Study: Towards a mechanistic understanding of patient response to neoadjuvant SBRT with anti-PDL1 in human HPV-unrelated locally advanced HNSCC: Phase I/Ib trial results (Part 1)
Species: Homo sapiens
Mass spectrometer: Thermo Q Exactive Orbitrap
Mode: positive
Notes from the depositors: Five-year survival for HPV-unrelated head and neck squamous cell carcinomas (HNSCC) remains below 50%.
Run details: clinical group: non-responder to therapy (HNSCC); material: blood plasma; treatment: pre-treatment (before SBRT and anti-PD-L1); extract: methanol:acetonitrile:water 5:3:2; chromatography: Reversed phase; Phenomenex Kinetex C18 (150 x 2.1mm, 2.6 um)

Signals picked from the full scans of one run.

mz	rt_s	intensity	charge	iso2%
136.076	39	1.4e7	1	-
130.050	39	1.2e7	1	-
169.036	39	1.1e7	1	-
218.139	39	9.2e6	1	-
133.032	39	8.1e6	-	-
160.133	39	7.9e6	-	-
229.155	39	4.8e6	1	-
226.045	39	4.5e6	-	-
123.044	39	4.4e6	1	-
119.016	39	4.3e6	-	-
148.097	39	4.0e6	-	-
212.999	39	2.9e6	-	-
137.046	39	2.5e6	-	-
102.128	39	2.1e6	-	-
270.958	39	2.1e6	-	-
119.049	39	1.9e6	-	-
147.044	39	1.7e6	-	-
189.123	39	1.4e6	-	-
84.081	39	1.3e6	-	-
248.976	39	1.3e6	-	-
394.073	39	1.1e6	-	-
119.084	39	1.1e6	-	-
230.096	39	1.0e6	1	-
158.117	39	1.0e6	-	-
286.932	39	9.3e5	-	-
155.043	39	8.4e5	-	-
247.129	39	7.1e5	-	-
154.084	39	7.0e5	-	-
192.159	39	6.9e5	-	-
152.032	39	6.9e5	-	-
219.097	39	6.8e5	-	-
233.113	39	6.6e5	-	-
224.128	39	6.6e5	-	-
241.154	39	6.4e5	-	-
241.031	39	6.0e5	-	-
85.029	39	5.7e5	-	-
157.097	39	5.6e5	-	-
234.981	39	5.6e5	-	-
272.955	39	5.4e5	-	-
276.119	39	5.1e5	-	-
215.139	39	5.0e5	-	-
96.081	39	4.8e5	-	-
231.084	39	4.6e5	-	-
259.005	39	3.9e5	-	-
118.809	39	3.7e5	-	-
250.973	39	3.7e5	-	-
186.019	39	3.6e5	-	-
219.134	39	3.6e5	-	-
288.929	39	3.5e5	-	-
171.076	39	3.4e5	-	-
172.977	39	3.3e5	-	-
215.016	39	3.2e5	-	-
132.102	40	2.1e8	1	-
86.097	40	7.9e7	1	-
135.003	40	3.0e6	-	-
176.066	40	2.5e6	1	-
205.097	40	2.1e6	1	-
239.064	40	1.7e6	1	-
188.071	40	1.6e6	1	-
232.154	40	1.1e6	-	-
173.078	40	7.9e5	-	-
217.104	40	6.5e5	-	-
227.079	40	6.0e5	-	-
69.071	40	5.3e5	-	-
210.050	40	4.5e5	-	-
192.039	40	3.4e5	-	-
209.092	40	3.2e5	-	-
166.086	40	1.4e7	1	-
80.949	40	4.2e6	-	-
96.922	40	1.6e6	-	-
82.946	40	1.6e6	-	-
153.066	40	7.1e5	-	-
178.009	40	6.5e5	-	-
257.074	40	6.1e5	-	-
125.986	40	5.4e5	-	-
98.919	40	5.0e5	-	-
261.046	40	4.4e5	-	-
241.104	40	4.0e5	-	-
151.035	40	3.9e5	-	-
217.082	40	2.6e6	1	-
84.045	40	9.9e5	-	-
167.013	40	9.4e5	-	-
134.045	40	9.3e5	-	-
126.022	40	8.2e5	-	-
88.040	40	6.4e5	-	-
138.906	40	5.0e5	-	-
189.087	40	3.7e5	-	-
101.071	40	3.4e5	-	-
111.537	40	3.4e5	-	-
261.131	40	3.2e5	-	-
142.948	41	6.2e6	-	-
164.930	41	3.0e6	-	-
323.011	41	1.7e6	1	-
180.904	41	1.3e6	-	-
158.922	41	1.1e6	-	-
88.076	41	5.7e5	-	-
310.976	41	5.0e5	-	-
177.087	41	4.8e5	-	-
222.888	41	4.6e5	-	-
278.881	41	3.5e5	-	-
262.907	41	1.1e6	-	-
240.925	41	3.9e5	-	-
120.966	41	3.6e5	-	-
198.097	41	3.6e5	-	-
83.061	42	1.6e7	1	-
79.022	42	2.5e6	1	5
98.985	42	1.8e7	-	-
140.011	42	4.6e6	1	1
131.010	42	6.9e5	-	-
249.108	43	2.0e6	1	-
235.092	44	2.1e6	1	-
148.043	44	2.1e6	-	-
146.027	44	1.0e6	-	-
166.053	49	1.0e6	-	-
381.986	49	3.5e5	1	-
315.080	51	5.1e5	1	-
182.081	51	4.0e6	-	-
215.016	51	1.9e6	1	-
136.076	51	9.6e5	-	-
210.061	51	9.0e5	1	-
193.034	51	3.2e5	-	-
132.102	52	2.4e7	1	-
86.097	52	8.7e6	1	-
165.055	52	1.1e6	-	-
183.084	52	3.9e5	-	-
123.044	52	3.3e5	-	-
153.066	61	3.6e5	1	-
166.086	67	7.0e6	-	-
104.107	67	1.7e6	-	-
167.013	67	7.3e5	-	-
158.003	67	4.0e5	-	-
120.081	68	3.6e6	1	-
143.040	68	3.1e5	-	-
90.527	71	8.4e5	-	-
167.090	73	6.9e5	1	-
125.986	74	4.7e5	-	-
149.023	74	3.7e5	-	-
158.961	74	3.4e5	-	-
143.997	74	3.4e5	-	-
99.532	85	4.7e5	-	-
199.069	92	1.1e6	-	-
257.074	92	3.3e5	-	-
104.107	93	1.8e6	1	-
288.004	95	3.6e5	-	-
127.039	98	2.5e6	1	11
129.055	98	1.3e6	-	-
130.086	98	8.2e5	-	-
111.044	98	7.6e5	-	-
124.076	98	4.2e5	1	-
138.091	98	3.9e5	-	-
80.050	99	7.7e5	-	-
389.111	99	5.4e5	1	15
445.120	99	5.2e5	1	25
109.076	99	3.6e5	-	-
371.101	100	1.6e6	1	16
223.063	100	1.5e6	1	10
463.130	100	1.1e6	1	24
297.082	100	7.2e5	-	-
554.175	100	5.3e5	-	-
519.138	100	4.1e5	1	28
167.055	100	3.8e5	-	-
480.157	100	3.1e5	1	22
88.076	100	1.3e6	-	-
122.060	101	7.9e5	1	11
86.061	101	7.8e5	-	-
102.092	101	7.5e5	1	-
110.060	102	1.9e6	1	11
181.072	102	8.5e5	-	-
154.086	102	7.6e5	-	-
100.076	102	7.6e5	1	-
136.076	102	4.5e5	1	-
88.040	102	3.4e5	-	-
140.071	102	3.2e5	-	-
166.086	102	3.5e5	-	-
195.123	103	9.3e5	1	-
74.061	103	1.6e6	-	-
143.034	103	1.3e6	-	-
84.045	103	1.1e6	-	-
185.128	103	1.0e6	1	-
145.050	103	9.4e5	1	-
96.045	103	6.6e5	-	-
112.076	103	5.4e5	-	-
125.071	103	4.4e5	-	-
115.039	103	4.2e5	-	-
116.107	103	3.5e5	-	-
102.055	103	1.8e6	1	-
76.040	103	1.4e6	-	-
123.055	103	1.3e6	-	-
126.055	103	1.2e6	1	8
113.060	103	9.1e5	1	-
124.039	103	8.9e5	1	7
128.071	103	8.7e5	1	53
90.092	103	7.6e5	-	-
86.097	103	6.0e5	-	-
111.056	103	4.8e5	-	-
128.107	103	4.7e5	-	-
151.096	103	4.3e5	-	-
113.071	103	3.9e5	-	-
219.043	103	3.5e5	-	-
114.055	103	3.5e5	-	-
550.099	103	3.4e5	-	-
331.053	103	3.4e5	-	-
205.097	104	7.4e7	1	-
188.070	104	5.8e7	1	-
187.071	104	6.8e6	-	-
261.144	104	2.8e6	1	19
159.076	104	2.3e6	1	5
146.060	104	1.6e6	-	-
159.092	104	1.4e6	1	-
74.097	104	1.4e6	1	-
236.096	104	1.2e6	-	-
152.071	104	1.0e6	-	-
129.066	104	9.8e5	-	-
132.081	104	7.9e5	1	-
118.065	104	7.6e5	-	-
144.081	104	7.5e5	-	-
239.149	104	6.2e5	-	-
227.079	104	5.2e5	-	-
206.095	104	3.8e5	-	-
628.194	104	3.7e5	1	44
176.055	104	3.4e5	-	-
170.060	104	3.4e5	-	-
158.118	104	6.9e5	-	-
295.129	104	6.5e5	-	-
244.154	104	3.6e5	-	-
300.201	104	3.5e5	-	-
293.097	105	9.6e7	1	2
235.092	105	1.4e7	-	-
346.009	105	2.9e6	1	2
245.186	105	1.2e6	1	-
371.020	105	7.7e5	1	-
344.227	105	7.6e5	-	-
118.050	105	7.3e5	-	-
134.045	105	6.1e5	-	-
186.539	105	5.2e5	-	-
638.099	105	3.4e5	1	-
247.144	105	1.2e7	1	-
246.170	105	4.3e6	1	-
160.060	105	2.3e6	1	-
132.066	105	8.5e5	-	-
227.175	105	6.8e5	-	-
317.056	105	4.0e5	-	-
110.020	105	3.5e5	-	-
149.071	105	3.3e5	-	-
177.087	105	2.8e7	1	1
130.159	105	8.5e6	1	-
315.079	105	8.1e6	1	-
102.034	105	1.8e6	-	-
119.082	105	1.8e6	1	-
130.050	105	1.5e6	1	7
189.087	105	1.1e6	-	-
114.092	105	8.5e5	1	-
94.046	105	8.1e5	-	-
132.102	105	7.1e5	1	-
111.040	105	6.3e5	-	-
131.082	105	6.0e5	-	-
388.254	105	6.0e5	-	-
432.280	105	3.5e5	-	-
217.082	105	3.3e5	-	-
136.062	106	1.5e6	-	-
279.170	106	6.7e5	1	-
160.133	106	9.0e5	-	-
114.128	106	4.7e5	-	-
265.118	107	1.7e6	1	-
195.088	107	6.9e5	-	-
737.620	107	3.8e5	-	-
737.731	107	3.6e5	-	-
737.507	107	3.1e5	3	-
180.065	107	5.3e5	-	-
138.055	109	6.7e5	-	-
84.058	109	4.9e5	-	-
239.091	109	1.4e6	-	-
218.211	109	4.0e5	-	-
213.142	109	3.6e5	-	-
274.092	109	3.2e5	-	-
430.171	109	1.3e6	1	-
395.133	110	4.0e5	-	-
416.191	110	5.0e5	-	-
554.176	110	4.2e5	-	-
139.018	110	3.8e5	-	-
286.201	110	3.1e5	-	-
122.547	111	6.4e5	-	-
288.217	111	5.6e5	1	-
568.339	111	4.4e5	1	-
137.132	111	3.4e5	-	-
129.066	111	6.4e5	-	-
114.067	111	5.6e5	-	-
523.359	111	3.8e5	-	-
84.081	113	1.8e6	-	-
118.087	113	1.5e6	-	-
101.071	113	5.9e5	-	-
522.356	113	1.4e6	-	-
213.196	113	9.1e5	1	-
246.243	113	4.0e5	1	-
114.074	114	1.1e6	1	-
314.232	114	4.6e5	1	-
163.133	114	4.1e5	1	-
254.138	114	1.5e6	1	-
102.128	114	4.9e5	-	-
102.067	115	4.6e5	-	-
83.061	115	9.8e7	1	-
97.077	115	1.2e6	1	-
494.324	115	9.9e5	1	-
84.058	115	8.4e5	1	-
240.159	115	4.1e5	-	-
74.097	115	4.0e6	-	-
520.339	115	2.9e6	1	-
183.078	115	7.3e5	-	-
205.122	115	4.2e5	1	-
363.216	115	3.4e5	1	-
703.574	116	2.3e6	-	-
316.248	116	8.5e5	1	-
296.212	116	4.9e5	1	-
104.107	117	6.3e5	-	-
704.577	117	1.0e6	1	4
748.584	117	6.2e5	-	-
760.583	118	7.5e6	1	12
524.371	118	6.2e6	1	5
758.568	118	5.9e6	1	-
786.599	118	3.8e6	1	-
544.339	118	3.7e6	1	6
782.568	118	3.1e6	1	-
784.583	118	1.7e6	-	-
241.227	118	1.3e6	1	-
184.073	118	1.1e6	-	-
274.274	118	1.1e6	1	-
734.568	118	1.1e6	1	-
806.568	118	8.7e5	1	-
774.599	118	8.1e5	1	-
808.583	118	7.9e5	1	-
701.558	118	6.5e5	-	-
186.131	118	6.1e5	1	-
675.543	118	4.9e5	1	-
732.553	118	4.3e5	1	-
239.118	118	4.3e5	1	-
226.180	118	3.7e5	1	-
343.285	118	3.5e5	1	-
749.588	118	3.3e5	1	-
756.553	118	3.2e5	-	-
223.096	118	6.7e5	1	-
785.587	120	7.5e5	-	-
780.552	120	4.4e5	1	-
496.339	120	2.3e7	1	4
324.243	120	2.5e6	1	3
242.284	120	6.8e5	1	-
788.608	120	6.0e5	-	-
518.321	120	5.2e5	1	-
181.086	120	4.8e5	1	-
344.212	120	4.5e5	1	-
358.227	121	1.4e6	1	3
76.040	122	3.1e5	-	-
228.196	122	5.1e5	1	-
372.243	125	1.7e6	1	3
450.321	125	3.2e5	1	4
158.154	126	5.1e5	1	-
286.143	127	4.8e5	1	-
415.211	128	4.6e5	1	4
104.107	138	5.7e5	1	-
104.107	147	3.8e5	-	-
76.040	148	1.5e6	1	-
97.077	148	3.3e5	-	-
100.040	149	1.5e6	1	-
117.066	149	7.8e5	1	-
338.341	156	3.5e6	1	3
104.107	161	3.8e5	1	-
104.107	175	3.2e5	1	-
104.107	184	4.4e5	-	-
104.107	185	4.1e5	-	-
104.107	188	4.2e5	-	-
104.107	191	3.2e5	-	-
140.082	197	1.2e7	1	-
75.056	197	7.9e5	-	-
84.045	197	4.3e5	-	-
144.982	198	4.9e5	-	-
223.063	206	3.3e5	-	-
110.020	208	3.9e5	-	-
760.584	212	4.1e5	1	-
104.107	212	4.9e5	-	-
123.056	213	3.8e5	-	-
111.092	215	7.3e5	1	-
71.061	216	1.9e6	-	-
72.045	216	7.7e5	-	-
84.045	216	4.8e5	1	-
179.093	219	4.4e6	1	-
137.082	219	8.7e5	-	-
121.064	219	6.4e5	-	-
135.079	219	5.4e5	-	-
371.101	219	5.3e5	-	-
197.103	219	3.7e5	1	-
100.064	220	4.7e6	1	-
85.040	220	4.6e6	1	-
72.069	220	2.4e6	-	-
124.087	220	5.2e6	1	-
163.098	220	3.0e6	1	-
161.082	220	9.0e5	1	-
152.082	220	7.3e5	-	-
120.056	220	5.9e5	-	-
148.087	220	4.4e5	1	25
154.097	220	4.4e5	1	-
160.074	220	4.0e5	-	-
